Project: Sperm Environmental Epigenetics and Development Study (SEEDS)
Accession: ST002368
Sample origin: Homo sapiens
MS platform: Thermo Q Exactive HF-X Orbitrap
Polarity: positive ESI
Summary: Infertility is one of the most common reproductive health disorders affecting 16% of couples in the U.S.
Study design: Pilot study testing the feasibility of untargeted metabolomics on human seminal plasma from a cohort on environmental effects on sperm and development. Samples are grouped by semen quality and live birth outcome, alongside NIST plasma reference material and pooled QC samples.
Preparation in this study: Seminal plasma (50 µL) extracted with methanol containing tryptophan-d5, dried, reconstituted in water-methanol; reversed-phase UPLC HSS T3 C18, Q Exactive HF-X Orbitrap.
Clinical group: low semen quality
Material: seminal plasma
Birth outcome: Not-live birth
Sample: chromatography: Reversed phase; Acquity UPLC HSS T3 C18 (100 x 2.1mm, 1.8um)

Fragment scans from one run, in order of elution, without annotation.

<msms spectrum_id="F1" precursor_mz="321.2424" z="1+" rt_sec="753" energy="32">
<masses>84.9599 107.0847 110.9214 206.8878 222.8821 303.2327 306.9366</masses>
<heights>53 41 30 41 43 100 45</heights>
</msms>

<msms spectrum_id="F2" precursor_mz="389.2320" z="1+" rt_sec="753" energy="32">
<masses>117.0697 129.0698 131.0856 145.1016 173.1326 185.1326 209.1321 301.2160 325.2168 343.2265 357.1985 371.1298 371.2245 375.1900</masses>
<heights>27 45 58 24 23 35 23 57 38 100 44 32 29 38</heights>
</msms>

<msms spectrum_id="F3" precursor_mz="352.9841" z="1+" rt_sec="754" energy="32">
<masses>352.9808 353.0150 353.2298 353.3926 353.4337</masses>
<heights>1 1 100 1 1</heights>
</msms>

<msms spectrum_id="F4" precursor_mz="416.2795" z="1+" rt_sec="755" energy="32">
<masses>55.9346 72.9373 128.9635 233.1425 244.0392 244.2047 245.0464 246.1501 262.0501 289.2056 366.1515 384.1656 402.1736 416.2829</masses>
<heights>9 10 5 8 23 6 22 8 18 9 13 33 12 100</heights>
</msms>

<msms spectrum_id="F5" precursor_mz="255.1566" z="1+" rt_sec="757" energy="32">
<masses>84.9597 98.9846 139.0725 195.0010 196.9214 208.9786 209.1181 213.0106 222.9939 223.1692 226.9889 240.9396 241.0031 241.0430</masses>
<heights>100 21 33 27 28 40 35 38 45 36 21 28 28 21</heights>
</msms>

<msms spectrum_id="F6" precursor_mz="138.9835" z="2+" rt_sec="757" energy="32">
<masses>71.1726 178.0257</masses>
<heights>89 100</heights>
</msms>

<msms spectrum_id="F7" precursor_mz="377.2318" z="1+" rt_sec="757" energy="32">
<masses>81.0706 83.0858 93.0699 99.0804 111.0808 129.0909 213.1275 231.1365 305.1933 323.2021 341.2124 349.4085 359.2234 377.2374</masses>
<heights>5 8 10 4 9 8 5 7 3 6 12 5 22 100</heights>
</msms>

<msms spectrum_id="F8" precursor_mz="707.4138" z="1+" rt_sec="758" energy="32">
<masses>87.8679 322.3439 461.0688 689.4021 707.4125</masses>
<heights>1 1 1 2 100</heights>
</msms>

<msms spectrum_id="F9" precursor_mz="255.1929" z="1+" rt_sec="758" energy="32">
<masses>84.9599 98.9842 139.0739 164.9893 195.0001 196.9202 208.9785 213.0102 222.9939 223.1671 226.9887 240.9378 241.0032 241.0440</masses>
<heights>100 14 19 21 23 23 37 46 42 17 19 21 26 16</heights>
</msms>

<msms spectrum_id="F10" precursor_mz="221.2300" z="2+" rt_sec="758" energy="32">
<masses>57.0701 84.9596 99.0805 105.0336 112.1123 118.9795 129.1388 144.9957 161.0125 161.0965 163.0061 163.0766 175.0062 203.2224</masses>
<heights>30 36 29 21 61 21 100 24 29 65 97 21 67 40</heights>
</msms>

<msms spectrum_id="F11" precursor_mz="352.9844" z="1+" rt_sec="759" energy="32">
<masses>352.9822 353.2303 353.4325</masses>
<heights>1 100 1</heights>
</msms>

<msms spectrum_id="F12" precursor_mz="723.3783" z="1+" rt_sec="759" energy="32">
<masses>69.9019 84.8701 157.1649 705.3698 723.3831</masses>
<heights>5 5 6 14 100</heights>
</msms>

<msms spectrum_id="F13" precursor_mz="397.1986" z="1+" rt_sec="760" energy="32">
<masses>222.2182 273.1861 327.1574 351.1473 379.1861 397.1981</masses>
<heights>1 1 1 1 1 100</heights>
</msms>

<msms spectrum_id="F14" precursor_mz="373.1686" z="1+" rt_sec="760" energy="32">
<masses>56.9650 167.0383 185.0112 185.0480 205.0164 248.0721 249.0804 266.0818 267.0906 281.1071 285.1004 300.1066 318.1144 355.1580</masses>
<heights>7 7 7 6 8 7 35 10 100 5 17 6 7 99</heights>
</msms>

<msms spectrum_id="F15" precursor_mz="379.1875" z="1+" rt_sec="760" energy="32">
<masses>83.0861 111.0816 159.0419 217.1190 231.1395 312.1270 325.2143 339.1929 343.2275 361.1555 361.2366</masses>
<heights>22 29 29 18 22 84 38 27 100 31 80</heights>
</msms>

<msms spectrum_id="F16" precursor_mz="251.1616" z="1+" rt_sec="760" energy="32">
<masses>84.9600 98.9844 99.0805 143.0013 161.0122 173.0120 174.9944 188.9706 191.0235 206.9794 218.9786 219.0183 219.0582 236.9946</masses>
<heights>7 100 8 7 17 26 11 10 7 22 7 7 7 12</heights>
</msms>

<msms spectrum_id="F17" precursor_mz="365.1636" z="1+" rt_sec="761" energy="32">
<masses>80.9486 85.0641 202.8730 218.8691 220.8831 239.0190 315.1985 318.9167 333.2032 336.9322 347.2242 351.1483</masses>
<heights>12 27 25 57 24 12 34 17 18 100 19 35</heights>
</msms>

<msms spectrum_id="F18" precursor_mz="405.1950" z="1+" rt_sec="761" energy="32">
<masses>233.0721 249.0796 267.0893 279.0902 351.1968 355.1580 369.2129 373.1685 373.2775 386.7502 387.1747 391.1786</masses>
<heights>4 3 5 3 4 24 5 100 4 7 15 58</heights>
</msms>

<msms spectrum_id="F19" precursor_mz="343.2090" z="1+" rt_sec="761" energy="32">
<masses>84.9599 95.0859 171.1179 213.1264 307.2074 311.1140 315.8812 325.2161 329.1304 343.2098</masses>
<heights>1 1 1 1 1 3 1 2 1 100</heights>
</msms>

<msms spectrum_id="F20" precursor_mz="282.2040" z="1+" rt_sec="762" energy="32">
<masses>84.9599 250.1777 250.2370 264.1781 282.2063</masses>
<heights>6 100 3 3 85</heights>
</msms>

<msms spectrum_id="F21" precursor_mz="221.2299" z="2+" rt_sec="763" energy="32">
<masses>57.0702 71.0854 84.9593 95.0859 99.0800 112.1123 129.1389 144.9955 160.9871 161.0157 163.0067 175.0055 203.2215 207.0124</masses>
<heights>27 19 24 17 25 53 100 26 19 40 95 77 34 14</heights>
</msms>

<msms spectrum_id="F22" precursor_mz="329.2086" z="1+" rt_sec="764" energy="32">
<masses>55.0546 84.9597 98.9843 104.9851 116.9844 132.9790 141.0918 149.0595 174.9927 176.9882 213.0068 231.0173 283.0483 329.2096</masses>
<heights>2 2 41 2 2 2 2 6 7 4 2 4 3 100</heights>
</msms>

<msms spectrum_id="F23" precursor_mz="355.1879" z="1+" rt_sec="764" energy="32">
<masses>337.1765 355.1878</masses>
<heights>1 100</heights>
</msms>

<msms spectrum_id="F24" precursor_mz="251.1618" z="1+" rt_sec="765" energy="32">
<masses>80.9481 98.9843 99.0803 143.0000 161.0115 173.0116 173.0445 174.9938 188.9686 191.0225 206.9810 218.9795 219.0179 236.9944</masses>
<heights>8 100 11 7 21 32 8 9 14 7 25 9 11 17</heights>
</msms>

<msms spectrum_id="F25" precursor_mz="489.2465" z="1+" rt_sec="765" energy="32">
<masses>80.9477 163.0027 199.0205 302.7871 313.2118 489.2523</masses>
<heights>15 15 100 13 62 78</heights>
</msms>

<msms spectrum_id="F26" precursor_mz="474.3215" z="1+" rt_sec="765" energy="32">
<masses>77.9363 79.9440 208.0111 474.3272</masses>
<heights>10 8 9 100</heights>
</msms>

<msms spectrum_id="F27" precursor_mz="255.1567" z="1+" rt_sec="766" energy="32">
<masses>84.9598 139.0741 164.9902 190.9719 195.0011 196.9211 208.9790 213.0117 222.9946 226.9824 240.9386 241.0048 241.0480 255.1579</masses>
<heights>51 10 10 7 10 9 16 22 23 12 9 13 7 100</heights>
</msms>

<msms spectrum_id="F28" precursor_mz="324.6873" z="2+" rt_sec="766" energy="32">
<masses>60.0809 67.0543 79.0544 81.0701 85.0285 91.0542 93.0704 95.0853 105.0701 131.0855 133.1018 144.1019 235.6664 324.6879</masses>
<heights>23 17 16 17 100 16 17 21 19 16 20 24 29 29</heights>
</msms>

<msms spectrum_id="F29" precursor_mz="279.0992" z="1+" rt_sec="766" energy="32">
<masses>80.9476 84.9594 95.0866 149.0236 205.0012 208.8824 217.0040 218.8683 223.1136 232.9263 233.0696 235.0113 265.0240 279.0988</masses>
<heights>5 15 4 35 4 7 6 4 4 7 9 10 4 100</heights>
</msms>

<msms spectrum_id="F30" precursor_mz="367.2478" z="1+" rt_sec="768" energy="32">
<masses>95.0856 132.0116 145.1230 151.1121 169.1011 187.1120 205.1227 215.1437 281.1890 299.2004 317.2115 331.2267 349.2391 367.2520</masses>
<heights>84 19 41 16 20 24 49 17 21 100 53 39 35 52</heights>
</msms>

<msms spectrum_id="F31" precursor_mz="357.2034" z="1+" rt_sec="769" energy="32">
<masses>339.1932 357.2035</masses>
<heights>1 100</heights>
</msms>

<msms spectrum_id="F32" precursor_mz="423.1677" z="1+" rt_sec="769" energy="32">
<masses>130.9997 140.9850 185.0106 189.0052 203.0209 209.0109 319.1227 351.1461 355.1567 359.1825 373.1583 387.1870 391.1301 405.1842</masses>
<heights>18 8 38 10 17 9 14 10 17 8 26 20 25 100</heights>
</msms>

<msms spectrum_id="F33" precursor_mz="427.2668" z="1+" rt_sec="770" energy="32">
<masses>162.0223 324.2003 367.2021 427.2685</masses>
<heights>1 3 1 100</heights>
</msms>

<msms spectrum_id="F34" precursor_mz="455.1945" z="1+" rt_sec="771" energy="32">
<masses>100.9464 123.0792 241.1238 405.1536 423.1735 448.3287</masses>
<heights>35 28 37 100 71 43</heights>
</msms>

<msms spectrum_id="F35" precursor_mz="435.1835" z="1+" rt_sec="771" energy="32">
<masses>189.0439 321.1187 371.1347 389.1533 403.1568 421.1734</masses>
<heights>33 41 86 68 100 54</heights>
</msms>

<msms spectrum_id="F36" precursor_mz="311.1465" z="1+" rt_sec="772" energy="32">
<masses>267.1555 311.1466</masses>
<heights>2 100</heights>
</msms>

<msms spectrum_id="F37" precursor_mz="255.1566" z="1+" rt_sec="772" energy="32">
<masses>84.9598 139.0738 164.9904 183.0005 190.9683 195.0000 196.9200 196.9581 208.9786 213.0102 222.9933 226.9821 240.9393 241.0047</masses>
<heights>100 20 23 15 15 25 21 17 47 53 61 25 19 30</heights>
</msms>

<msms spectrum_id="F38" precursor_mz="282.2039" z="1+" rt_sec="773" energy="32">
<masses>84.9599 100.9568 160.1203 183.1162 184.0842 184.1214 211.1091 212.1148 226.1304 250.1782 253.8766 264.1818</masses>
<heights>6 4 4 3 4 4 9 17 7 100 4 6</heights>
</msms>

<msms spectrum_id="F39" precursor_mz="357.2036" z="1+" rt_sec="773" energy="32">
<masses>339.1907 357.2036</masses>
<heights>2 100</heights>
</msms>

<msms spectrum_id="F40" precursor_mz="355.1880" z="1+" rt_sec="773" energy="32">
<masses>228.1122 355.1863</masses>
<heights>1 100</heights>
</msms>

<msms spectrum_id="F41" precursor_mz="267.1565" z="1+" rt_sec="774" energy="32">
<masses>84.9592 95.0845 106.9630 161.1322 206.9294 235.1637 267.1536</masses>
<heights>6 3 5 3 3 9 100</heights>
</msms>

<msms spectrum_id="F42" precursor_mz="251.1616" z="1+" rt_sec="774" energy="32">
<masses>84.9599 98.9844 99.0808 143.0016 158.9948 161.0109 173.0105 174.9944 188.9708 206.9805 218.9769 219.0165 236.9883 251.1648</masses>
<heights>10 100 9 11 10 28 41 14 15 28 14 15 11 89</heights>
</msms>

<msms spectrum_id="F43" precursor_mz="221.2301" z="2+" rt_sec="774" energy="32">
<masses>84.9595 95.0849 99.0807 102.1152 112.1119 129.1389 144.9953 160.9881 161.0124 163.0057 175.0053 179.0849 203.2231 207.0144</masses>
<heights>39 18 20 19 43 78 30 22 30 100 77 25 20 35</heights>
</msms>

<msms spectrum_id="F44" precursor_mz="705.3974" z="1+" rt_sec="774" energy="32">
<masses>52.0154 194.7840 354.3268 371.1292 389.1505 687.3762 705.3976</masses>
<heights>2 2 2 11 4 16 100</heights>
</msms>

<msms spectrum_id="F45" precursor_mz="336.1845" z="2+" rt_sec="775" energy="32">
<masses>67.0545 109.1013 159.0811 215.1441 281.1910 299.2005 300.2045 336.1859 355.1584 356.1623 373.1689 374.1727 387.1829 391.1791</masses>
<heights>8 19 6 16 11 24 8 21 71 11 100 16 6 5</heights>
</msms>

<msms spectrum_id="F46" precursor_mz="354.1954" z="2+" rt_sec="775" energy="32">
<masses>67.0543 109.1013 215.1429 247.0647 265.0746 281.1898 299.1981 317.2105 336.1839 336.6859 356.1626 373.1688 374.1726 391.1796</masses>
<heights>6 12 10 9 9 8 19 26 28 6 9 100 14 14</heights>
</msms>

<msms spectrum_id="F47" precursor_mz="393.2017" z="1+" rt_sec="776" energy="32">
<masses>55.0543 142.9800 187.0064 205.0142 303.1037 305.1130 321.1157 323.1205 361.1758 375.1170 379.1860</masses>
<heights>3 3 6 4 4 4 10 4 28 11 100</heights>
</msms>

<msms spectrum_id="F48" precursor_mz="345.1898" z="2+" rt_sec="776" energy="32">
<masses>109.1011 215.1440 247.0634 265.0705 281.1894 299.1994 317.2104 336.1867 336.6892 355.1590 356.1628 373.1688 374.1733 391.1792</masses>
<heights>15 11 8 12 9 19 19 17 9 59 10 100 17 9</heights>
</msms>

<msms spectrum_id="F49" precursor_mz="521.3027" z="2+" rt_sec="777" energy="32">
<masses>102.2193 147.8181 151.2247 168.3247 215.1428 265.0756 299.2011 355.1631 373.1691 391.1815 417.6084 707.3766 708.3605</masses>
<heights>27 25 24 25 40 33 48 30 100 39 24 88 37</heights>
</msms>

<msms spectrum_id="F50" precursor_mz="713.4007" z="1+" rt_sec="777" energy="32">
<masses>302.8019 379.1852</masses>
<heights>10 100</heights>
</msms>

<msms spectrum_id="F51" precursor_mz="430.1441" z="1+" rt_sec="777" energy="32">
<masses>118.0791 189.1506 201.1513 202.1595 232.1351 246.1492 247.1567 258.2221 260.1644 303.2198 304.2260 315.2201 384.2904 412.1342</masses>
<heights>5 6 100 4 7 12 58 8 14 14 8 4 12 4</heights>
</msms>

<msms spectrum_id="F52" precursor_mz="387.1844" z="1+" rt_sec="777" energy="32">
<masses>71.0857 99.0800 187.0753 225.1285 237.0909 253.1226 267.1389 271.1346 285.1477 323.2034 351.1948 355.1780 369.2081 373.1683</masses>
<heights>11 8 10 7 6 19 6 6 32 6 21 100 24 85</heights>
</msms>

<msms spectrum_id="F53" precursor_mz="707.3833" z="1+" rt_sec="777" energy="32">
<masses>143.9031 247.0647 265.0737 355.1590 373.1702 391.1834 689.3883</masses>
<heights>8 20 21 34 100 31 45</heights>
</msms>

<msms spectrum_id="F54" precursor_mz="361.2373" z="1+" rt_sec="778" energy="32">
<masses>81.0705 105.0709 119.0857 129.0706 137.0963 143.0861 169.1001 171.0831 173.0973 189.1286 213.1270 307.2049 325.2170 343.2282</masses>
<heights>19 22 21 17 18 20 20 21 23 20 67 28 85 100</heights>
</msms>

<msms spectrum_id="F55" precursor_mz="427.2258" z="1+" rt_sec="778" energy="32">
<masses>201.0534 324.1997 367.2054 409.1952</masses>
<heights>60 100 47 43</heights>
</msms>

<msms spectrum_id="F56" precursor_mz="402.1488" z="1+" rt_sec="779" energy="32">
<masses>61.0557 198.9834 253.0370 313.0499 316.1106 370.1302 371.1334</masses>
<heights>16 16 19 21 89 100 20</heights>
</msms>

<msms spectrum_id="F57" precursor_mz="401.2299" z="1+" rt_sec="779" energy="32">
<masses>69.0457 110.9974 192.7946 329.1151 370.1374 387.1375 399.2013 401.2328</masses>
<heights>3 3 3 7 4 5 4 100</heights>
</msms>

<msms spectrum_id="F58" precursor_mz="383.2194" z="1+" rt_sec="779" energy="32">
<masses>95.7981 383.2195</masses>
<heights>1 100</heights>
</msms>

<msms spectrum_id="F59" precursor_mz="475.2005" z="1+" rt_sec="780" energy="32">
<masses>140.0685 373.1601 399.1831 417.2006 422.0800 429.2776 435.0506 443.1785 461.1841</masses>
<heights>11 9 34 18 8 8 8 39 100</heights>
</msms>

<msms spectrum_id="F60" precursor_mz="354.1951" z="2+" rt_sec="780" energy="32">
<masses>167.0853 185.0966 201.1272 265.1138 281.1893 299.2006 300.2050 317.2111 318.2149 373.1687 374.1721 391.1793 392.1820 405.1935</masses>
<heights>7 17 7 7 11 37 6 47 7 100 14 79 12 6</heights>
</msms>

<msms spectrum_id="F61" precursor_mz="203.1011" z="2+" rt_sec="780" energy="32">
<masses>105.0702 119.0854 121.0645 129.0704 133.0650 143.0857 147.0806 157.1011 161.0973 161.1333 175.1131 185.0967 187.0881 196.0936</masses>
<heights>27 18 13 20 37 23 47 34 31 19 12 100 37 37</heights>
</msms>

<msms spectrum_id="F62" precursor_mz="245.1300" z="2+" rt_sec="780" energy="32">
<masses>84.9598 99.0805 129.0704 131.0862 173.0493 183.9128 187.0885 196.0932 196.5943 203.1014 223.1345 231.0357 373.1686 391.1809</masses>
<heights>18 73 21 21 36 27 92 100 18 17 43 27 60 23</heights>
</msms>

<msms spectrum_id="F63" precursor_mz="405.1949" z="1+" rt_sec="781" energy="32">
<masses>177.0224 195.0335 247.1031 259.0630 265.1131 355.1579 373.1685 391.1789 405.1911</masses>
<heights>7 4 7 3 5 25 100 77 6</heights>
</msms>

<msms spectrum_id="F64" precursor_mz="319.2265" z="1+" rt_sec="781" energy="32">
<masses>91.0541 105.0699 131.0861 133.0649 147.0806 161.1321 173.1326 186.1005 187.1053 203.1418 265.1898 273.2211 283.2012 301.2129</masses>
<heights>7 8 6 9 6 6 6 7 8 14 6 12 23 100</heights>
</msms>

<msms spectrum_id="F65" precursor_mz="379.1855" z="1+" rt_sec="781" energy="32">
<masses>77.9687 116.9928 172.0462 279.0973 361.1736 379.1852</masses>
<heights>1 1 1 2 1 100</heights>
</msms>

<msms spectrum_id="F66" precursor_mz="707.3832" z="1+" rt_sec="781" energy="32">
<masses>247.1035 265.1129 355.1579 373.1685 391.1790 405.1945 689.3804 707.3864</masses>
<heights>4 6 35 100 73 5 5 57</heights>
</msms>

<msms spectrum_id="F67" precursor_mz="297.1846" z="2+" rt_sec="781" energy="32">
<masses>60.0811 67.0540 81.0699 85.0286 88.0392 93.0701 95.0857 107.0852 144.1024 236.6753 281.0522 283.0235 297.1829 299.0619</masses>
<heights>13 10 13 65 12 10 13 9 10 16 22 15 58 100</heights>
</msms>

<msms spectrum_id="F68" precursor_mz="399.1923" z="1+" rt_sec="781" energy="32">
<masses>71.0856 261.1869 265.0829 283.0937 327.1133 361.1745 363.1685 379.1864 381.1882 397.1963</masses>
<heights>4 3 5 5 4 9 4 32 20 100</heights>
</msms>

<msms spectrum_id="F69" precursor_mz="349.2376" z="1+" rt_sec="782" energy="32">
<masses>85.0289 131.0853 145.1014 169.1013 215.1455 245.1907 253.1975 257.1925 271.2070 281.1905 289.2195 299.2002 317.2104 331.2276</masses>
<heights>17 17 21 23 20 22 20 19 29 35 19 100 48 73</heights>
</msms>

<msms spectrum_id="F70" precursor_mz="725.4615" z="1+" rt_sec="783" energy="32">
<masses>357.2048 402.0947 634.1663 707.4091</masses>
<heights>60 23 24 100</heights>
</msms>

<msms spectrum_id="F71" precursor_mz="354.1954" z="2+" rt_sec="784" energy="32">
<masses>70.3956 103.1991 157.4372 284.1340 363.6208 642.9104</masses>
<heights>65 56 63 100 65 68</heights>
</msms>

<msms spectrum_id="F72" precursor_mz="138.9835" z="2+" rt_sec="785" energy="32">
<masses>68.8179 244.8304</masses>
<heights>100 91</heights>
</msms>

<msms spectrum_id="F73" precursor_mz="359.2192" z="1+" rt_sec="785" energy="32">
<masses>341.2084 359.2193</masses>
<heights>1 100</heights>
</msms>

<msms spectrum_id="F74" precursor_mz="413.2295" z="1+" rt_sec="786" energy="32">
<masses>55.0547 171.0070 189.0155 255.0486 269.0529 273.1059 299.2012 301.1381 305.0885 363.1940 381.2112 395.1277 395.2307 399.1476</masses>
<heights>7 7 5 12 5 13 5 30 32 13 100 8 7 67</heights>
</msms>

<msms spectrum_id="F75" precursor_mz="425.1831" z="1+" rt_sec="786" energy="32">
<masses>170.9959 174.9897 185.0111 189.0059 203.0224 239.0593 263.0579 267.0522 289.1108 347.1536 375.1459 393.1554 407.1884 411.1708</masses>
<heights>19 21 41 38 23 10 11 12 10 27 100 62 11 19</heights>
</msms>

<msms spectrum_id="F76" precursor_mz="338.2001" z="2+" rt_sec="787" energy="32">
<masses>67.0543 109.1014 131.0862 173.1320 283.2066 284.2087 301.2164 302.2195 320.2299 357.1736 358.1793 375.1844 376.1877 393.1965</masses>
<heights>8 23 8 8 7 8 40 41 20 51 9 100 17 15</heights>
</msms>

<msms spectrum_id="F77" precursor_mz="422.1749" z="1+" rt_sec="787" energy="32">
<masses>55.9348 72.9371 220.9898 264.0443 282.0581 319.0602 337.0729 372.1461 376.1889 390.1573 394.1985 404.1658 408.1653 422.1697</masses>
<heights>20 11 18 19 40 26 36 38 43 100 15 42 27 24</heights>
</msms>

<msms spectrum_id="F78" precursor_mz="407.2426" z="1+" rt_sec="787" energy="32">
<masses>185.0114 249.0801 255.1379 267.0907 353.2108 357.1739 371.2214 375.1850 393.1950</masses>
<heights>5 17 5 22 4 25 10 100 36</heights>
</msms>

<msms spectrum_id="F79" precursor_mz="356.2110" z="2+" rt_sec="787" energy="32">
<masses>107.0493 109.1010 131.0856 249.0792 267.0887 283.2066 301.2153 319.2269 320.2295 338.2004 375.1844 376.1872 393.1939 394.1935</masses>
<heights>7 8 6 8 16 6 24 54 9 8 100 15 37 7</heights>
</msms>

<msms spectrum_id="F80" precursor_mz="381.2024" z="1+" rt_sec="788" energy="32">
<masses>281.1137 312.1334 341.2110 363.1898 381.2019</masses>
<heights>1 1 2 4 100</heights>
</msms>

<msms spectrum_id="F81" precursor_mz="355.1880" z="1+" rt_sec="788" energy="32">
<masses>354.9818 355.1873 355.3521 355.3937</masses>
<heights>1 100 1 1</heights>
</msms>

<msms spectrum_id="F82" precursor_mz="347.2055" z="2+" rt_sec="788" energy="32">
<masses>159.1168 187.1123 203.1437 205.1227 283.2058 301.2159 315.1960 319.2269 357.1747 358.1754 375.1841 376.1869 389.2000 393.1944</masses>
<heights>13 7 7 9 9 39 14 24 34 6 100 15 7 35</heights>
</msms>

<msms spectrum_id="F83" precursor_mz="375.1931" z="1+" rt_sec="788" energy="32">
<masses>56.9653 153.0227 167.0395 171.0689 185.0108 189.0050 205.0155 248.0708 249.0799 261.0768 267.0901 285.0975 293.1072 357.1736</masses>
<heights>6 9 9 6 8 5 5 7 45 8 76 7 6 100</heights>
</msms>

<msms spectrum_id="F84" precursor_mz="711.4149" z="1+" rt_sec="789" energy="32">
<masses>357.1736 375.1844 393.1949 407.2094 411.2073 693.4052 711.4149</masses>
<heights>39 100 66 4 5 5 50</heights>
</msms>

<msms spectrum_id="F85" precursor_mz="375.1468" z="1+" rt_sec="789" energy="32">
<masses>56.9652 153.0230 167.0378 171.0690 185.0484 189.0074 249.0793 261.0785 267.0903 279.0875 285.1002 293.1017 343.2467 357.1738</masses>
<heights>11 6 6 9 6 7 21 10 64 12 11 15 7 100</heights>
</msms>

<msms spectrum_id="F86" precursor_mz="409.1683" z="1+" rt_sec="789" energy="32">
<masses>191.0025 277.0902 293.0850 321.1162 359.1774 373.1459 375.1841 376.1895 377.1932 391.1508 393.1882 394.2035 395.2011 409.1701</masses>
<heights>4 6 4 6 23 5 9 12 97 14 6 11 100 36</heights>
</msms>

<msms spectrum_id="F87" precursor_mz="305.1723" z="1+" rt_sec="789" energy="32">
<masses>51.9403 67.9347 91.0541 201.8644 202.8740 203.8783 216.8878 218.8676 219.8743 220.8840 234.8983 242.9056 290.9610 291.0864</masses>
<heights>18 23 11 27 65 29 11 97 33 100 17 13 27 22</heights>
</msms>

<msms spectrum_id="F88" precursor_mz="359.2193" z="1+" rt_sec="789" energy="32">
<masses>341.2103 359.2193</masses>
<heights>1 100</heights>
</msms>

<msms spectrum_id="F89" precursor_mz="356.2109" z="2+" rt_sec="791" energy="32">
<masses>89.0409 375.1815</masses>
<heights>97 100</heights>
</msms>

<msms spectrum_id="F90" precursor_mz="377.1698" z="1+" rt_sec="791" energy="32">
<masses>69.0691 238.9236 327.2295 333.2494 335.1203 349.4024 359.2594 377.1668</masses>
<heights>1 1 2 1 3 2 1 100</heights>
</msms>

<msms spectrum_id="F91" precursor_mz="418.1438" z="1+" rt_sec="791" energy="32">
<masses>55.9344 72.9367 98.9074 204.9926 314.0979 330.0903 332.1090 386.1240 404.1433</masses>
<heights>15 10 6 6 6 14 28 100 10</heights>
</msms>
